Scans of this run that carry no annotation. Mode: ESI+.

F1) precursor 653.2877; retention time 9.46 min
| m/z | rel. int. |
|---|---|
| 549.2886 | 100 |
| 566.2866 | 90 |
| 503.2518 | 81 |
| 620.4182 | 63 |
| 422.2350 | 60 |
| 550.2950 | 59 |
| 576.2671 | 59 |
| 551.2697 | 57 |
| 465.2373 | 55 |
| 521.2980 | 52 |
| 479.2436 | 52 |
| 467.2347 | 49 |
| 586.2972 | 46 |
| 362.9183 | 45 |
| 402.7190 | 41 |
| 522.2934 | 39 |
| 593.2776 | 38 |
| 567.2882 | 37 |
| 466.2322 | 37 |
| 504.2523 | 35 |
| 575.2645 | 35 |
| 407.2219 | 34 |

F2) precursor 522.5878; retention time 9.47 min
| m/z | rel. int. |
|---|---|
| 134.0915 | 100 |
| 485.3080 | 92 |
| 271.3258 | 90 |
| 359.2649 | 77 |
| 411.2634 | 75 |
| 226.9548 | 70 |
| 454.2863 | 70 |
| 109.0671 | 68 |
| 459.2546 | 68 |
| 520.5871 | 68 |
| 483.2232 | 65 |
| 485.3431 | 62 |
| 519.3754 | 62 |
| 184.8892 | 60 |
| 321.2733 | 60 |

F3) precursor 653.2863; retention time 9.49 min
| m/z | rel. int. |
|---|---|
| 503.2416 | 100 |
| 566.2921 | 86 |
| 492.2161 | 79 |
| 549.2856 | 79 |
| 620.4018 | 77 |
| 567.2897 | 69 |
| 422.2451 | 52 |
| 575.2739 | 51 |
| 550.2866 | 48 |
| 609.3021 | 43 |
| 362.9309 | 42 |
| 522.2965 | 42 |
| 636.2765 | 40 |
| 465.2325 | 36 |
| 620.9020 | 36 |
| 521.2856 | 35 |
| 565.2692 | 35 |
| 593.2657 | 35 |
| 650.4683 | 34 |
| 423.2475 | 34 |
| 635.2881 | 33 |
| 447.9011 | 33 |

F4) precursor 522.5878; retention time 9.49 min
| m/z | rel. int. |
|---|---|
| 91.0536 | 100 |
| 249.9273 | 98 |
| 520.5750 | 94 |
| 202.0309 | 92 |
| 271.3278 | 90 |
| 388.8698 | 85 |
| 520.3459 | 79 |
| 450.8055 | 77 |
| 283.2629 | 75 |
| 125.0954 | 73 |
| 520.4957 | 73 |
| 519.4202 | 71 |
| 520.5352 | 69 |
| 320.8700 | 67 |

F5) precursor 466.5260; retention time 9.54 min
| m/z | rel. int. |
|---|---|
| 171.0914 | 100 |
| 133.0841 | 94 |
| 463.7670 | 92 |
| 227.9667 | 89 |
| 400.2669 | 89 |
| 293.2112 | 78 |
| 395.2060 | 78 |
| 399.2561 | 73 |
| 311.2115 | 71 |
| 463.2768 | 71 |
| 375.8630 | 68 |
| 400.8126 | 68 |
| 421.1755 | 68 |
| 197.9698 | 67 |
| 428.2097 | 63 |
| 330.1277 | 62 |
| 464.7697 | 62 |
| 182.1197 | 60 |
| 195.1374 | 59 |
| 463.3548 | 59 |
| 464.2979 | 54 |
| 449.3361 | 38 |

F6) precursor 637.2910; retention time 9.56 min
| m/z | rel. int. |
|---|---|
| 559.2716 | 100 |
| 545.2523 | 40 |
| 560.2752 | 40 |
| 587.2659 | 37 |
| 619.2888 | 31 |
| 620.2943 | 28 |
| 503.2425 | 24 |
| 473.2319 | 22 |
| 588.2676 | 21 |
| 573.2488 | 18 |
| 549.2806 | 17 |
| 422.2411 | 17 |
| 546.2587 | 16 |
| 504.2567 | 16 |
| 578.2875 | 15 |
| 362.9291 | 15 |
| 407.2211 | 15 |
| 486.1999 | 15 |
| 550.2864 | 15 |
| 499.2188 | 14 |
| 226.9498 | 13 |
| 517.2209 | 13 |

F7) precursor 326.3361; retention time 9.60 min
| m/z | rel. int. |
|---|---|
| 256.2626 | 100 |
| 267.1781 | 40 |
| 257.2609 | 37 |
| 285.2799 | 35 |
| 324.3199 | 35 |
| 310.3268 | 34 |
| 324.0834 | 34 |
| 268.1615 | 33 |
| 130.1271 | 32 |
| 186.1923 | 32 |
| 129.0893 | 31 |
| 230.8997 | 30 |
| 208.9524 | 27 |
| 157.0448 | 27 |
| 158.1542 | 26 |
| 286.2826 | 26 |
| 257.0993 | 25 |
| 324.2253 | 24 |

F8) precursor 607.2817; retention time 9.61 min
| m/z | rel. int. |
|---|---|
| 547.2648 | 100 |
| 548.2740 | 50 |
| 605.4229 | 33 |
| 462.2434 | 33 |
| 461.2314 | 29 |
| 473.8189 | 29 |
| 561.4387 | 24 |
| 158.9691 | 23 |
| 362.9258 | 23 |
| 139.1088 | 21 |
| 473.1087 | 21 |
| 588.3828 | 21 |
| 591.2617 | 20 |
| 128.9514 | 19 |
| 576.3899 | 19 |
| 506.4925 | 19 |
| 605.3505 | 19 |
| 187.0651 | 19 |
| 215.0963 | 19 |
| 401.9293 | 19 |
| 354.3548 | 18 |
| 505.2346 | 18 |

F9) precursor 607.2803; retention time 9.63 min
| m/z | rel. int. |
|---|---|
| 607.2891 | 100 |
| 547.2711 | 42 |
| 548.2724 | 13 |
| 459.2201 | 7 |
| 460.2232 | 7 |
| 605.4346 | 6 |
| 578.2451 | 5 |
| 487.2528 | 5 |
| 546.2114 | 5 |
| 506.2312 | 4 |
| 520.2310 | 4 |
| 576.8819 | 4 |
| 510.1225 | 3 |
| 308.3384 | 3 |
| 579.6507 | 3 |
| 207.0965 | 3 |
| 306.8932 | 3 |
| 573.3618 | 3 |
| 477.2431 | 3 |
| 519.2316 | 3 |
| 491.2317 | 3 |
| 549.2701 | 3 |

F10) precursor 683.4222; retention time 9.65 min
| m/z | rel. int. |
|---|---|
| 683.4301 | 100 |
| 650.4329 | 13 |
| 578.8508 | 10 |
| 679.4824 | 10 |
| 465.2365 | 10 |
| 388.8567 | 9 |
| 261.1740 | 9 |
| 411.2953 | 8 |
| 437.1887 | 8 |
| 533.7796 | 8 |
| 447.2439 | 8 |
| 613.3589 | 8 |
| 257.1401 | 7 |
| 329.2488 | 7 |
| 363.2556 | 7 |
| 608.1987 | 7 |
| 476.9128 | 7 |
| 283.2864 | 7 |
| 298.2693 | 7 |
| 474.3171 | 7 |
| 560.3590 | 7 |
| 268.2005 | 6 |

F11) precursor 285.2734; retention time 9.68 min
| m/z | rel. int. |
|---|---|
| 125.0955 | 100 |
| 201.1847 | 92 |
| 187.1686 | 80 |
| 101.0053 | 61 |
| 145.1233 | 59 |
| 133.0885 | 55 |
| 191.1102 | 52 |
| 159.1369 | 51 |
| 177.1446 | 51 |
| 166.1652 | 50 |
| 210.8817 | 50 |
| 283.2787 | 50 |
| 129.9864 | 48 |
| 135.1144 | 47 |
| 163.1566 | 47 |
| 109.0982 | 46 |
| 131.1098 | 45 |
| 205.1806 | 43 |
| 103.0739 | 42 |
| 103.1427 | 42 |
| 229.2243 | 42 |
| 179.1795 | 41 |

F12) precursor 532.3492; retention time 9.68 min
| m/z | rel. int. |
|---|---|
| 532.3529 | 100 |
| 465.2166 | 33 |
| 529.8133 | 15 |
| 525.2795 | 11 |
| 529.3021 | 11 |
| 359.1818 | 11 |
| 298.9643 | 10 |
| 320.7955 | 10 |
| 349.8546 | 10 |
| 530.4697 | 10 |
| 530.3637 | 10 |
| 144.0751 | 9 |
| 530.3089 | 9 |
| 529.8831 | 9 |
| 363.7871 | 9 |
| 506.7883 | 9 |
| 330.2502 | 9 |
| 529.4001 | 8 |
| 307.1411 | 8 |
| 451.7953 | 8 |
| 488.2458 | 8 |
| 251.1593 | 8 |

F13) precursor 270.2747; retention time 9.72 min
| m/z | rel. int. |
|---|---|
| 127.0779 | 100 |
| 207.2071 | 100 |
| 213.0958 | 91 |
| 109.1045 | 83 |
| 189.9949 | 81 |
| 175.1372 | 78 |
| 239.1532 | 76 |
| 172.0115 | 74 |
| 88.0590 | 72 |
| 174.1324 | 70 |
| 215.1782 | 69 |
| 268.2269 | 69 |
| 184.0748 | 67 |
| 243.8403 | 46 |

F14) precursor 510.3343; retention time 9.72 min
| m/z | rel. int. |
|---|---|
| 508.5810 | 100 |
| 510.3386 | 55 |
| 507.3315 | 17 |
| 441.2938 | 14 |
| 499.3613 | 10 |
| 499.8587 | 10 |
| 308.8983 | 10 |
| 407.2172 | 10 |
| 443.8521 | 10 |
| 388.2923 | 9 |
| 508.3461 | 9 |
| 492.5566 | 9 |
| 276.1567 | 9 |
| 133.0863 | 9 |
| 508.6588 | 9 |
| 505.7452 | 8 |
| 507.7953 | 8 |
| 508.2683 | 8 |
| 376.8783 | 8 |
| 265.9630 | 8 |
| 500.3572 | 8 |
| 508.4399 | 7 |

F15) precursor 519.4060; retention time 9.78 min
| m/z | rel. int. |
|---|---|
| 519.4135 | 100 |
| 485.2852 | 20 |
| 517.3696 | 20 |
| 221.1452 | 16 |
| 499.6038 | 16 |
| 488.8343 | 14 |
| 207.1034 | 14 |
| 500.3426 | 13 |
| 158.9685 | 13 |
| 489.3097 | 13 |
| 412.8059 | 12 |
| 480.5659 | 11 |
| 270.3131 | 11 |
| 303.2012 | 11 |
| 517.2887 | 11 |
| 441.3282 | 10 |
| 293.0807 | 10 |
| 473.2421 | 10 |
| 453.3344 | 9 |
| 517.2146 | 8 |

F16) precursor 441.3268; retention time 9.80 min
| m/z | rel. int. |
|---|---|
| 441.3329 | 100 |
| 439.3404 | 15 |
| 306.8984 | 10 |
| 173.0804 | 8 |
| 304.9921 | 8 |
| 438.2709 | 7 |
| 402.2823 | 6 |
| 227.9540 | 5 |
| 156.0751 | 5 |
| 275.1152 | 5 |
| 195.0981 | 5 |
| 404.7499 | 4 |
| 438.2239 | 4 |
| 438.7710 | 4 |
| 331.3501 | 4 |
| 392.7989 | 4 |
| 439.1815 | 3 |

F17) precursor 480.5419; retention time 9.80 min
| m/z | rel. int. |
|---|---|
| 480.5491 | 100 |
| 441.3315 | 55 |
| 442.3336 | 17 |
| 270.3165 | 8 |
| 256.2994 | 7 |
| 331.9445 | 7 |
| 437.2839 | 6 |
| 254.1803 | 6 |
| 441.4266 | 5 |
| 478.3181 | 5 |
| 300.0005 | 5 |
| 477.8081 | 5 |
| 437.3339 | 5 |
| 252.8714 | 5 |
| 127.1472 | 5 |
| 364.2155 | 5 |
| 461.2350 | 5 |
| 226.9484 | 5 |
| 291.2301 | 5 |
| 310.1476 | 5 |
| 442.7364 | 4 |

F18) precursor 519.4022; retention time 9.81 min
| m/z | rel. int. |
|---|---|
| 519.4073 | 100 |
| 270.3150 | 51 |
| 489.3274 | 34 |
| 441.3258 | 33 |
| 113.1324 | 23 |
| 171.0961 | 22 |
| 439.3048 | 21 |
| 409.4564 | 21 |
| 449.1164 | 21 |
| 455.3424 | 20 |
| 201.1660 | 19 |
| 405.1985 | 19 |
| 376.2787 | 19 |
| 330.8395 | 18 |
| 158.9660 | 18 |
| 442.3504 | 18 |
| 455.2490 | 18 |
| 184.8934 | 17 |
| 435.2096 | 17 |
| 476.3170 | 16 |
| 187.1384 | 16 |
| 364.8882 | 16 |

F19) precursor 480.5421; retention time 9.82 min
| m/z | rel. int. |
|---|---|
| 480.5479 | 100 |
| 441.3354 | 55 |
| 442.3293 | 12 |
| 288.9187 | 9 |
| 456.3544 | 9 |
| 321.2875 | 8 |
| 139.0361 | 8 |
| 166.0523 | 8 |
| 344.9983 | 8 |
| 349.3669 | 8 |
| 299.1604 | 8 |
| 342.3123 | 8 |
| 331.1260 | 7 |
| 206.9835 | 7 |
| 256.2950 | 7 |
| 460.2830 | 6 |
| 477.3763 | 6 |
| 211.0551 | 6 |
| 373.1316 | 6 |
| 443.3259 | 5 |

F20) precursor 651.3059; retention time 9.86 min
| m/z | rel. int. |
|---|---|
| 559.2719 | 100 |
| 587.2642 | 40 |
| 549.2836 | 38 |
| 560.2733 | 34 |
| 550.2875 | 22 |
| 649.4281 | 19 |
| 588.2690 | 18 |
| 503.2401 | 16 |
| 474.2322 | 15 |
| 518.2332 | 15 |
| 422.2384 | 15 |
| 473.2301 | 15 |
| 579.2966 | 14 |
| 577.2863 | 14 |
| 578.2897 | 13 |
| 452.2230 | 13 |
| 487.2602 | 12 |
| 476.2560 | 12 |
| 505.2271 | 12 |
| 500.2175 | 11 |
| 634.3062 | 11 |
| 487.2100 | 11 |

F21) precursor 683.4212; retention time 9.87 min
| m/z | rel. int. |
|---|---|
| 683.4314 | 100 |
| 226.9539 | 16 |
| 680.4767 | 13 |
| 434.9442 | 11 |
| 597.3234 | 11 |
| 360.8772 | 10 |
| 533.3565 | 10 |
| 613.3380 | 10 |
| 650.9252 | 10 |
| 442.8708 | 9 |
| 466.5467 | 9 |
| 518.0331 | 9 |
| 616.3887 | 9 |
| 613.4077 | 9 |
| 529.3605 | 9 |
| 273.1021 | 8 |
| 405.1266 | 8 |
| 547.1561 | 8 |
| 614.3433 | 8 |
| 346.7971 | 7 |
| 355.0892 | 7 |
| 637.4026 | 7 |

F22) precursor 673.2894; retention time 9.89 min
| m/z | rel. int. |
|---|---|
| 673.2980 | 100 |
| 599.2623 | 17 |
| 600.2698 | 6 |
| 627.2579 | 6 |
| 601.2762 | 6 |
| 655.3010 | 5 |
| 656.2918 | 5 |
| 628.2585 | 5 |
| 583.2628 | 4 |
| 561.2894 | 3 |
| 634.3093 | 3 |
| 537.2209 | 3 |
| 499.1977 | 3 |
| 581.2492 | 3 |
| 521.1939 | 3 |
| 539.2047 | 3 |
| 538.2300 | 3 |
| 554.2238 | 3 |
| 197.1273 | 3 |
| 401.9333 | 3 |
| 602.2811 | 3 |
| 610.2459 | 3 |

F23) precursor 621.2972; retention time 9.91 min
| m/z | rel. int. |
|---|---|
| 547.2688 | 100 |
| 549.2823 | 55 |
| 550.2798 | 39 |
| 619.4014 | 36 |
| 548.2697 | 34 |
| 619.3540 | 31 |
| 265.9613 | 27 |
| 434.2475 | 21 |
| 459.2588 | 19 |
| 486.7867 | 18 |
| 223.1331 | 18 |
| 231.1720 | 17 |
| 376.0940 | 17 |
| 432.1868 | 16 |
| 230.9299 | 16 |
| 417.2099 | 16 |
| 133.9809 | 16 |
| 448.8008 | 16 |
| 500.2766 | 16 |
| 619.2859 | 16 |
| 353.2691 | 15 |
| 578.2933 | 15 |

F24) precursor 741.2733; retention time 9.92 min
| m/z | rel. int. |
|---|---|
| 673.2996 | 100 |
| 621.2345 | 37 |
| 674.2994 | 33 |
| 627.2715 | 18 |
| 695.2811 | 16 |
| 622.2490 | 14 |
| 226.9496 | 14 |
| 739.4976 | 13 |
| 601.2732 | 12 |
| 655.2924 | 11 |
| 606.9284 | 11 |
| 465.8036 | 10 |
| 248.1404 | 10 |
| 599.2679 | 10 |
| 673.4035 | 10 |
| 696.3011 | 9 |
| 404.9107 | 9 |
| 556.3007 | 9 |
| 165.1277 | 9 |
| 200.9503 | 9 |
| 724.6434 | 9 |
| 188.1965 | 8 |

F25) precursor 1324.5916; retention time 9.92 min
| m/z | rel. int. |
|---|---|
| 673.2966 | 100 |
| 674.3013 | 56 |
| 226.9469 | 12 |
| 1324.5975 | 9 |
| 255.1208 | 9 |
| 498.8989 | 8 |
| 605.3065 | 8 |
| 651.3271 | 7 |
| 713.2656 | 7 |
| 1297.7347 | 7 |
| 667.1223 | 7 |
| 627.9164 | 7 |
| 611.4281 | 7 |
| 678.0599 | 7 |
| 691.7327 | 7 |
| 770.3197 | 6 |
| 1322.8423 | 6 |
| 628.8094 | 6 |
| 695.2076 | 6 |
| 760.8202 | 6 |
| 231.0963 | 6 |
| 1322.7843 | 6 |

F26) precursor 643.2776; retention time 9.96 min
| m/z | rel. int. |
|---|---|
| 643.2849 | 100 |
| 640.4163 | 15 |
| 301.2357 | 11 |
| 573.3369 | 9 |
| 283.2591 | 9 |
| 436.2437 | 7 |
| 523.7238 | 7 |
| 641.4373 | 7 |
| 288.9281 | 7 |
| 573.2654 | 7 |
| 617.8907 | 7 |
| 639.4734 | 7 |
| 516.3123 | 6 |
| 217.1615 | 6 |
| 284.2716 | 6 |
| 442.8491 | 6 |
| 254.1515 | 6 |
| 306.9030 | 6 |
| 362.9363 | 6 |
| 438.2038 | 6 |
| 147.0764 | 6 |
| 442.2085 | 6 |

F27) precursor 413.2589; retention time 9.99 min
| m/z | rel. int. |
|---|---|
| 410.4702 | 100 |
| 301.1437 | 60 |
| 344.8798 | 39 |
| 165.1224 | 38 |
| 371.2345 | 35 |
| 189.0137 | 32 |
| 411.0894 | 32 |
| 177.0808 | 31 |
| 257.2262 | 31 |
| 105.0738 | 30 |
| 169.1026 | 29 |
| 294.9340 | 29 |
| 371.1540 | 28 |
| 411.4755 | 26 |
| 411.3329 | 21 |

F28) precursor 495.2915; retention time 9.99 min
| m/z | rel. int. |
|---|---|
| 226.9507 | 100 |
| 158.9647 | 28 |
| 99.8939 | 25 |
| 492.3084 | 19 |
| 493.5457 | 18 |
| 413.2651 | 18 |
| 492.5422 | 17 |
| 294.9427 | 17 |
| 284.0942 | 17 |
| 481.2820 | 17 |
| 481.3825 | 17 |
| 346.1746 | 16 |
| 393.7227 | 16 |
| 447.7848 | 15 |
| 407.1964 | 15 |
| 391.0614 | 15 |
| 247.8925 | 14 |
| 220.9353 | 14 |
| 243.2857 | 14 |
| 492.2643 | 13 |
| 236.1765 | 13 |
| 260.7881 | 13 |

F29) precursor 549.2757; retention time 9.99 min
| m/z | rel. int. |
|---|---|
| 547.2703 | 100 |
| 521.2866 | 93 |
| 435.2548 | 44 |
| 488.2481 | 42 |
| 473.1974 | 41 |
| 413.2638 | 35 |
| 433.2023 | 34 |
| 522.2854 | 31 |
| 447.2188 | 30 |
| 448.2162 | 27 |
| 487.2492 | 26 |
| 476.2371 | 25 |
| 522.3278 | 24 |
| 481.2606 | 24 |
| 215.0902 | 23 |
| 434.2497 | 23 |
| 434.2072 | 22 |
| 475.2073 | 22 |
| 531.2579 | 20 |
| 433.2393 | 20 |
| 521.2225 | 19 |
| 461.2346 | 19 |

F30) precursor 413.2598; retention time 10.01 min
| m/z | rel. int. |
|---|---|
| 413.2658 | 100 |
| 301.1423 | 14 |
| 411.4709 | 9 |
| 109.1012 | 6 |
| 411.3119 | 4 |
| 301.1778 | 3 |
| 272.2052 | 3 |
| 393.3802 | 3 |
| 331.2493 | 3 |
| 349.1953 | 3 |
| 379.2814 | 3 |
| 366.1446 | 3 |
| 410.4788 | 3 |
| 411.2271 | 3 |
| 211.8945 | 3 |
| 271.2373 | 3 |
| 396.3459 | 3 |
| 232.0778 | 3 |
| 172.0297 | 2 |
| 341.2785 | 2 |
| 347.0199 | 2 |
| 252.9605 | 2 |

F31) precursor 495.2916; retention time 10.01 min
| m/z | rel. int. |
|---|---|
| 226.9519 | 100 |
| 362.9222 | 37 |
| 463.2557 | 37 |
| 273.1616 | 34 |
| 288.0872 | 34 |
| 289.7855 | 31 |
| 493.2413 | 30 |
| 492.7773 | 29 |
| 493.3264 | 29 |
| 184.8911 | 28 |
| 270.3334 | 28 |
| 493.7675 | 27 |
| 267.1457 | 26 |
| 288.9222 | 26 |
| 420.2116 | 26 |
| 172.8609 | 24 |
| 186.0919 | 24 |
| 461.8217 | 24 |
| 493.5868 | 24 |
| 111.0423 | 23 |
| 293.1631 | 23 |
| 387.4102 | 23 |

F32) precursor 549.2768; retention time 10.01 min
| m/z | rel. int. |
|---|---|
| 547.2719 | 100 |
| 447.2180 | 62 |
| 521.2947 | 47 |
| 435.2538 | 45 |
| 461.2318 | 40 |
| 518.2488 | 28 |
| 434.2423 | 27 |
| 481.2614 | 25 |
| 462.2432 | 25 |
| 448.2243 | 24 |
| 520.2463 | 24 |
| 476.2115 | 21 |
| 492.2633 | 21 |
| 413.2625 | 20 |
| 522.2953 | 20 |
| 479.2371 | 19 |
| 473.2339 | 18 |
| 517.2670 | 17 |
| 521.2483 | 17 |
| 433.2321 | 15 |
| 546.3655 | 15 |
| 414.2679 | 15 |

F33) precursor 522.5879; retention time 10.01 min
| m/z | rel. int. |
|---|---|
| 520.5846 | 100 |
| 451.3725 | 87 |
| 474.3148 | 83 |
| 520.1060 | 77 |
| 270.2766 | 75 |
| 340.3599 | 64 |
| 270.3171 | 58 |
| 320.8614 | 58 |
| 452.5064 | 58 |
| 388.8573 | 57 |
| 278.2542 | 56 |
| 320.9060 | 56 |
| 184.8915 | 55 |
| 413.2638 | 53 |
| 441.2895 | 53 |
| 413.2921 | 52 |
| 453.3875 | 52 |
| 485.8081 | 52 |
| 316.9110 | 49 |
| 182.8912 | 48 |
| 238.1477 | 48 |
| 443.1478 | 48 |

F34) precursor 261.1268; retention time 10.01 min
| m/z | rel. int. |
|---|---|
| 261.1307 | 100 |
| 259.1136 | 11 |
| 201.1269 | 6 |
| 47.9381 | 5 |
| 228.1498 | 5 |
| 176.8586 | 5 |
| 225.1684 | 5 |
| 106.9490 | 4 |
| 259.0765 | 4 |

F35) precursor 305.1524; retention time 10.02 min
| m/z | rel. int. |
|---|---|
| 109.0962 | 100 |
| 303.1070 | 90 |
| 129.9819 | 88 |
| 269.1533 | 88 |
| 266.1154 | 76 |
| 146.1201 | 74 |
| 262.9044 | 69 |
| 267.2693 | 67 |
| 259.1870 | 66 |
| 219.9928 | 64 |
| 303.1488 | 48 |

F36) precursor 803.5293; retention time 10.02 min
| m/z | rel. int. |
|---|---|
| 413.2655 | 100 |
| 414.2705 | 34 |
| 226.9501 | 17 |
| 415.2754 | 17 |
| 301.1442 | 16 |
| 158.9681 | 15 |
| 410.4700 | 11 |
| 298.9231 | 11 |
| 601.2932 | 9 |
| 651.7641 | 8 |
| 287.1218 | 8 |
| 294.9447 | 8 |
| 801.5857 | 8 |
| 207.8923 | 8 |
| 275.8954 | 8 |
| 498.8287 | 8 |
| 430.9055 | 8 |
| 538.9288 | 8 |
| 171.0079 | 8 |
| 189.0166 | 8 |
| 528.8666 | 8 |
| 133.9878 | 7 |

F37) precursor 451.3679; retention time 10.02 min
| m/z | rel. int. |
|---|---|
| 413.2675 | 100 |
| 329.0903 | 31 |
| 301.1467 | 29 |
| 144.0775 | 26 |
| 449.3310 | 25 |
| 249.0819 | 24 |
| 448.2446 | 24 |
| 414.2629 | 22 |
| 403.1786 | 21 |
| 419.7500 | 21 |
| 125.1289 | 19 |
| 413.3411 | 16 |
| 449.1971 | 15 |
| 381.2958 | 14 |

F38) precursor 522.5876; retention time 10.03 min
| m/z | rel. int. |
|---|---|
| 452.3799 | 100 |
| 520.5844 | 63 |
| 451.3781 | 48 |
| 265.1815 | 39 |
| 359.8691 | 34 |
| 174.0826 | 33 |
| 366.3621 | 33 |
| 506.5650 | 33 |
| 243.1838 | 33 |
| 291.1868 | 32 |
| 259.0719 | 31 |
| 142.0209 | 31 |
| 481.3050 | 30 |
| 489.3508 | 30 |
| 320.8556 | 29 |
| 520.3311 | 29 |
| 133.0864 | 27 |
| 189.1646 | 27 |
| 226.9461 | 27 |
| 262.9143 | 27 |
| 218.9169 | 27 |
| 332.7075 | 27 |

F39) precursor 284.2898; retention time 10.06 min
| m/z | rel. int. |
|---|---|
| 280.7897 | 100 |
| 109.0982 | 88 |
| 160.9068 | 78 |
| 212.1465 | 72 |
| 238.2489 | 70 |
| 282.2741 | 68 |
| 267.1455 | 65 |
| 192.8696 | 63 |
| 208.1390 | 63 |
| 137.0973 | 60 |
| 214.0671 | 60 |
| 243.8916 | 58 |

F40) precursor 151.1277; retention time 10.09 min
| m/z | rel. int. |
|---|---|
| 135.1038 | 100 |
| 151.1303 | 80 |
| 134.0942 | 31 |
| 136.1039 | 19 |
| 121.0892 | 17 |
| 105.0554 | 14 |
| 132.0822 | 13 |
| 77.9190 | 12 |
| 94.0867 | 12 |
| 103.0536 | 11 |
| 137.0669 | 11 |

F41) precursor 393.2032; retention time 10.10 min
| m/z | rel. int. |
|---|---|
| 393.2079 | 100 |
| 241.1704 | 11 |
| 129.9910 | 10 |
| 149.0205 | 9 |
| 314.0300 | 9 |
| 189.0416 | 9 |
| 212.0568 | 8 |
| 237.0126 | 8 |
| 226.9527 | 8 |
| 298.8715 | 7 |
| 172.1159 | 7 |
| 304.1834 | 7 |
| 322.8593 | 7 |
| 333.2847 | 7 |
| 357.2382 | 7 |
| 390.1770 | 7 |
| 374.0667 | 6 |

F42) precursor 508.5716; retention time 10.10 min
| m/z | rel. int. |
|---|---|
| 374.8821 | 100 |
| 226.9489 | 99 |
| 435.2395 | 75 |
| 445.2326 | 74 |
| 469.3415 | 70 |
| 471.2666 | 70 |
| 436.5235 | 68 |
| 437.2176 | 68 |
| 417.2304 | 64 |
| 439.1598 | 61 |
| 453.7818 | 61 |
| 366.1789 | 57 |
| 441.2921 | 57 |
| 506.5580 | 57 |
| 230.1142 | 55 |
| 419.2330 | 55 |
| 424.1457 | 55 |
| 236.9820 | 54 |
| 282.3228 | 54 |
| 379.8011 | 54 |
| 313.2722 | 52 |
| 337.1369 | 52 |

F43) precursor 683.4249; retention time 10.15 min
| m/z | rel. int. |
|---|---|
| 681.3265 | 100 |
| 580.3067 | 90 |
| 613.3504 | 76 |
| 226.9530 | 68 |
| 158.9638 | 62 |
| 479.2308 | 55 |
| 305.1944 | 50 |
| 650.9666 | 42 |
| 681.4221 | 42 |
| 580.8499 | 41 |
| 681.1734 | 40 |
| 265.9661 | 39 |
| 360.7793 | 39 |
| 362.9260 | 38 |
| 565.2767 | 38 |
| 643.2991 | 38 |
| 292.9621 | 37 |
| 238.9223 | 36 |
| 595.6791 | 36 |
| 611.4088 | 36 |
| 346.7938 | 35 |
| 430.9071 | 35 |

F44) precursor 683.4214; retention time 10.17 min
| m/z | rel. int. |
|---|---|
| 683.4315 | 100 |
| 226.9510 | 16 |
| 596.3301 | 13 |
| 594.3166 | 11 |
| 455.8020 | 11 |
| 681.3260 | 11 |
| 294.2238 | 10 |
| 135.1190 | 10 |
| 403.1145 | 9 |
| 614.3519 | 9 |
| 245.1148 | 8 |
| 343.2594 | 8 |
| 427.1884 | 8 |
| 358.0021 | 8 |
| 359.8747 | 8 |
| 607.3306 | 8 |
| 643.2852 | 8 |
| 607.2795 | 7 |
| 320.2253 | 7 |
| 456.8479 | 7 |
| 462.8615 | 7 |
| 519.3662 | 7 |

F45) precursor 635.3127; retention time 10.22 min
| m/z | rel. int. |
|---|---|
| 561.2856 | 100 |
| 562.2891 | 51 |
| 563.2985 | 34 |
| 607.2935 | 17 |
| 461.2311 | 14 |
| 564.3051 | 12 |
| 533.2558 | 11 |
| 460.2207 | 11 |
| 534.2589 | 10 |
| 589.2752 | 9 |
| 459.2206 | 8 |
| 430.9118 | 8 |
| 362.9264 | 8 |
| 447.2189 | 7 |
| 535.2673 | 7 |
| 462.2381 | 7 |
| 519.2419 | 6 |
| 226.9533 | 5 |
| 434.2392 | 5 |
| 446.2065 | 5 |
| 474.2365 | 5 |
| 565.3070 | 4 |

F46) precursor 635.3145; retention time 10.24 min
| m/z | rel. int. |
|---|---|
| 561.2871 | 100 |
| 562.2902 | 44 |
| 563.3004 | 36 |
| 461.2330 | 13 |
| 607.2920 | 13 |
| 564.3050 | 12 |
| 460.2249 | 11 |
| 533.2563 | 10 |
| 589.2778 | 7 |
| 535.2687 | 6 |
| 447.2170 | 6 |
| 534.2597 | 6 |
| 459.2185 | 5 |
| 608.2960 | 4 |
| 462.2386 | 4 |
| 517.2604 | 4 |
| 487.2495 | 4 |
| 473.2335 | 3 |
| 519.2388 | 3 |
| 606.2841 | 3 |
| 515.2485 | 3 |
| 434.2446 | 2 |

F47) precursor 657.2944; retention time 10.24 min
| m/z | rel. int. |
|---|---|
| 585.2795 | 100 |
| 539.2416 | 93 |
| 469.2126 | 61 |
| 484.2153 | 52 |
| 540.2476 | 46 |
| 586.2802 | 40 |
| 320.8633 | 35 |
| 541.2122 | 35 |
| 203.9964 | 34 |
| 621.9411 | 31 |
| 524.8358 | 31 |
| 165.0922 | 30 |
| 184.8965 | 30 |
| 209.0417 | 28 |
| 558.2255 | 28 |
| 505.3557 | 28 |
| 300.2079 | 27 |
| 300.1459 | 26 |
| 226.9459 | 26 |
| 511.2069 | 26 |
| 421.2934 | 25 |
| 651.7386 | 25 |

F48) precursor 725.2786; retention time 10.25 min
| m/z | rel. int. |
|---|---|
| 657.3042 | 100 |
| 658.3074 | 51 |
| 679.3000 | 25 |
| 585.2927 | 16 |
| 659.3218 | 14 |
| 680.2886 | 11 |
| 725.2747 | 10 |
| 607.2817 | 9 |
| 682.3166 | 9 |
| 410.3154 | 8 |
| 697.3053 | 8 |
| 253.8762 | 8 |
| 361.1839 | 8 |
| 658.3859 | 8 |
| 342.3566 | 8 |
| 540.3436 | 8 |
| 177.0546 | 8 |
| 489.3294 | 7 |
| 539.2384 | 7 |
| 584.8235 | 7 |
| 283.2666 | 7 |
| 321.2377 | 7 |

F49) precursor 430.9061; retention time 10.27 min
| m/z | rel. int. |
|---|---|
| 226.9503 | 100 |
| 429.3140 | 30 |
| 429.2494 | 19 |
| 411.3564 | 17 |
| 133.0997 | 16 |
| 158.9646 | 15 |
| 387.3741 | 15 |
| 163.1156 | 14 |
| 429.3694 | 14 |
| 294.9395 | 13 |
| 131.0888 | 12 |
| 428.3648 | 12 |
| 149.1344 | 11 |
| 155.0853 | 11 |
| 173.1334 | 11 |
| 347.1675 | 11 |
| 184.8887 | 11 |
| 95.0854 | 10 |
| 203.1469 | 10 |
| 428.2601 | 10 |
| 227.9533 | 10 |
| 346.3299 | 10 |

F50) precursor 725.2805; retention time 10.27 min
| m/z | rel. int. |
|---|---|
| 657.2982 | 100 |
| 658.3059 | 80 |
| 722.5129 | 31 |
| 723.5275 | 31 |
| 680.2865 | 30 |
| 679.2898 | 26 |
| 659.3155 | 23 |
| 681.2981 | 23 |
| 195.1481 | 18 |
| 205.1118 | 17 |
| 165.1376 | 17 |
| 284.8191 | 16 |
| 585.3044 | 16 |
| 453.8782 | 16 |
| 320.8641 | 16 |
| 524.8323 | 16 |
| 600.0967 | 15 |
| 721.8125 | 15 |
| 490.9885 | 15 |
| 191.0410 | 15 |
| 391.2776 | 15 |
| 565.2879 | 15 |

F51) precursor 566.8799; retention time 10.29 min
| m/z | rel. int. |
|---|---|
| 362.9261 | 100 |
| 430.9161 | 65 |
| 226.9509 | 56 |
| 294.9415 | 28 |
| 158.9691 | 26 |
| 431.9170 | 26 |
| 375.2144 | 25 |
| 364.9457 | 22 |
| 458.9517 | 21 |
| 457.2648 | 20 |
| 47.0643 | 19 |
| 265.9595 | 19 |
| 188.0600 | 19 |
| 228.8778 | 19 |
| 129.9977 | 18 |
| 252.8781 | 18 |
| 229.0314 | 17 |
| 565.2506 | 17 |
| 565.3600 | 17 |
| 432.9958 | 16 |
| 495.5201 | 16 |
| 167.0772 | 16 |

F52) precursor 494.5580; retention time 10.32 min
| m/z | rel. int. |
|---|---|
| 226.9511 | 100 |
| 242.2836 | 68 |
| 492.5417 | 54 |
| 453.7860 | 45 |
| 491.2712 | 41 |
| 412.2288 | 37 |
| 455.3179 | 36 |
| 373.4357 | 36 |
| 492.3055 | 35 |
| 453.0232 | 34 |
| 258.9148 | 33 |
| 491.3690 | 33 |
| 195.1235 | 30 |
| 492.7208 | 30 |
| 270.3058 | 29 |
| 288.9222 | 29 |
| 336.8003 | 29 |
| 362.9303 | 29 |
| 365.1894 | 29 |
| 491.5455 | 28 |
| 429.3344 | 28 |
| 255.2862 | 27 |

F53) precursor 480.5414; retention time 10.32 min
| m/z | rel. int. |
|---|---|
| 478.7885 | 100 |
| 197.9836 | 79 |
| 474.7902 | 76 |
| 342.2573 | 75 |
| 345.2426 | 71 |
| 448.2489 | 71 |
| 254.2823 | 70 |
| 313.3285 | 70 |
| 440.1405 | 70 |
| 439.1473 | 68 |
| 477.3288 | 68 |
| 441.2952 | 67 |
| 460.4712 | 67 |
| 478.2733 | 67 |
| 209.0360 | 65 |
| 226.9459 | 65 |
| 270.3171 | 65 |
| 228.9563 | 63 |
| 413.2679 | 63 |
| 478.5533 | 63 |
| 353.1459 | 62 |
| 396.1360 | 62 |

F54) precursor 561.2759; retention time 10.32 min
| m/z | rel. int. |
|---|---|
| 533.2542 | 100 |
| 534.2540 | 64 |
| 474.2292 | 44 |
| 559.5496 | 40 |
| 534.2958 | 38 |
| 226.9509 | 34 |
| 559.4262 | 32 |
| 377.1410 | 29 |
| 430.9030 | 28 |
| 129.9978 | 27 |
| 459.2207 | 27 |
| 485.3214 | 26 |
| 159.9691 | 26 |
| 288.9087 | 26 |
| 211.1333 | 25 |
| 321.8695 | 25 |
| 427.2914 | 24 |
| 476.2429 | 24 |
| 329.1012 | 24 |
| 460.2334 | 24 |
| 341.2749 | 23 |
| 424.8921 | 23 |

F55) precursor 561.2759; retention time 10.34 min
| m/z | rel. int. |
|---|---|
| 533.2561 | 100 |
| 535.3019 | 60 |
| 534.2579 | 45 |
| 535.2639 | 41 |
| 433.2051 | 37 |
| 462.2438 | 26 |
| 474.2403 | 26 |
| 447.2165 | 23 |
| 461.2287 | 22 |
| 536.2604 | 20 |
| 435.2520 | 19 |
| 504.2600 | 19 |
| 475.2565 | 18 |
| 548.2787 | 17 |
| 226.9518 | 17 |
| 536.3148 | 17 |
| 507.2434 | 16 |
| 558.3754 | 16 |
| 437.2724 | 16 |
| 559.3707 | 16 |
| 507.2858 | 13 |
| 505.2570 | 13 |

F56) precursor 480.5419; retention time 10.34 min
| m/z | rel. int. |
|---|---|
| 480.5485 | 100 |
| 441.2977 | 15 |
| 187.0788 | 8 |
| 403.3383 | 7 |
| 274.1196 | 6 |
| 474.3001 | 6 |
| 139.0713 | 6 |
| 256.3001 | 5 |
| 228.2670 | 5 |
| 398.1786 | 5 |
| 345.9033 | 5 |
| 417.0961 | 5 |
| 478.2364 | 5 |
| 349.6684 | 5 |
| 404.3102 | 5 |
| 424.3259 | 5 |
| 271.3225 | 5 |
| 356.8018 | 5 |
| 413.9316 | 5 |
| 226.9458 | 5 |
| 342.2130 | 5 |
| 410.3799 | 5 |

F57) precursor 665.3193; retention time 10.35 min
| m/z | rel. int. |
|---|---|
| 559.2722 | 100 |
| 560.2760 | 40 |
| 633.3103 | 29 |
| 588.2694 | 28 |
| 430.9126 | 26 |
| 362.9265 | 26 |
| 473.2351 | 24 |
| 577.2805 | 23 |
| 587.2665 | 22 |
| 634.3253 | 19 |
| 474.2292 | 18 |
| 459.2190 | 18 |
| 226.9518 | 16 |
| 460.2204 | 13 |
| 513.2357 | 13 |
| 515.2403 | 12 |
| 311.2931 | 11 |
| 663.4689 | 11 |
| 579.2946 | 11 |
| 562.2944 | 10 |
| 662.4391 | 10 |
| 504.2510 | 10 |

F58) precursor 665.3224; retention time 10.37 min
| m/z | rel. int. |
|---|---|
| 559.2692 | 100 |
| 560.2717 | 46 |
| 587.2684 | 32 |
| 634.3069 | 30 |
| 633.3042 | 21 |
| 473.2330 | 20 |
| 578.2743 | 17 |
| 562.2910 | 15 |
| 486.2365 | 13 |
| 588.2653 | 11 |
| 577.2806 | 10 |
| 226.9542 | 10 |
| 550.2866 | 10 |
| 635.3071 | 10 |
| 311.2958 | 9 |
| 549.2866 | 9 |
| 334.1313 | 9 |
| 591.2951 | 9 |
| 486.2077 | 9 |
| 561.2756 | 9 |
| 460.2200 | 8 |
| 498.9016 | 8 |

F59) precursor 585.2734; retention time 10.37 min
| m/z | rel. int. |
|---|---|
| 585.2820 | 100 |
| 583.3299 | 5 |
| 583.2953 | 4 |
| 397.3446 | 4 |
| 203.1499 | 4 |
| 509.3090 | 4 |
| 200.9545 | 3 |
| 551.0363 | 3 |
| 447.9870 | 3 |
| 549.8689 | 3 |
| 265.9593 | 3 |
| 557.6483 | 3 |
| 379.9087 | 3 |
| 215.0932 | 3 |
| 131.0823 | 3 |
| 447.9098 | 3 |
| 525.7535 | 3 |
| 554.3819 | 3 |
| 243.1212 | 2 |
| 378.8973 | 2 |
| 415.2523 | 2 |
| 489.2088 | 2 |

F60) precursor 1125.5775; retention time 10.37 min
| m/z | rel. int. |
|---|---|
| 563.3013 | 100 |
| 564.3035 | 42 |
| 562.2917 | 11 |
| 565.3052 | 9 |
| 226.9498 | 2 |

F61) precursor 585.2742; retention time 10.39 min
| m/z | rel. int. |
|---|---|
| 585.2828 | 100 |
| 583.3431 | 4 |
| 158.9643 | 3 |
| 226.9520 | 3 |
| 583.2714 | 3 |
| 528.2289 | 2 |
| 512.3580 | 2 |
| 500.3153 | 2 |
| 175.0338 | 2 |
| 365.1311 | 2 |
| 457.2806 | 1 |
| 184.8824 | 1 |
| 451.9421 | 1 |
| 541.1703 | 1 |
| 572.3840 | 1 |
| 583.3979 | 1 |
| 287.1007 | 1 |
| 447.8809 | 1 |
| 551.3437 | 1 |
| 347.9038 | 1 |
| 512.2589 | 1 |
| 581.8510 | 1 |

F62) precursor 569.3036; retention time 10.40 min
| m/z | rel. int. |
|---|---|
| 566.3084 | 100 |
| 569.3088 | 45 |
| 565.3070 | 20 |
| 362.9235 | 18 |
| 226.9543 | 15 |
| 158.9606 | 12 |
| 567.3103 | 12 |
| 538.3023 | 11 |
| 537.2991 | 9 |
| 438.2720 | 8 |
| 437.2538 | 7 |
| 510.2852 | 7 |
| 538.2874 | 6 |
| 521.2806 | 6 |
| 549.2847 | 6 |
| 526.9489 | 6 |
| 129.9928 | 5 |
| 504.8352 | 5 |
| 430.9122 | 5 |
| 203.1438 | 5 |
| 294.9369 | 5 |
| 430.9883 | 5 |

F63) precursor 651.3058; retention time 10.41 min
| m/z | rel. int. |
|---|---|
| 585.2792 | 100 |
| 578.2838 | 39 |
| 579.2898 | 37 |
| 563.2609 | 28 |
| 226.9481 | 25 |
| 607.2596 | 23 |
| 564.2591 | 22 |
| 561.2793 | 20 |
| 586.2869 | 19 |
| 477.2209 | 19 |
| 515.9141 | 18 |
| 581.2956 | 17 |
| 478.2293 | 16 |
| 550.2380 | 16 |
| 551.2889 | 16 |
| 649.4465 | 15 |
| 580.3074 | 15 |
| 633.2926 | 15 |
| 498.9240 | 13 |
| 308.2231 | 13 |
| 463.2146 | 13 |
| 308.8944 | 12 |

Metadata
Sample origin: Cyanobacteria
MS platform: maXis
Preparation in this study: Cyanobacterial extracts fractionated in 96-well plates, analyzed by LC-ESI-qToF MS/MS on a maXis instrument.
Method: LC-ESI-qToF MS/MS, maXis
Study: Cyanobacteria
Repository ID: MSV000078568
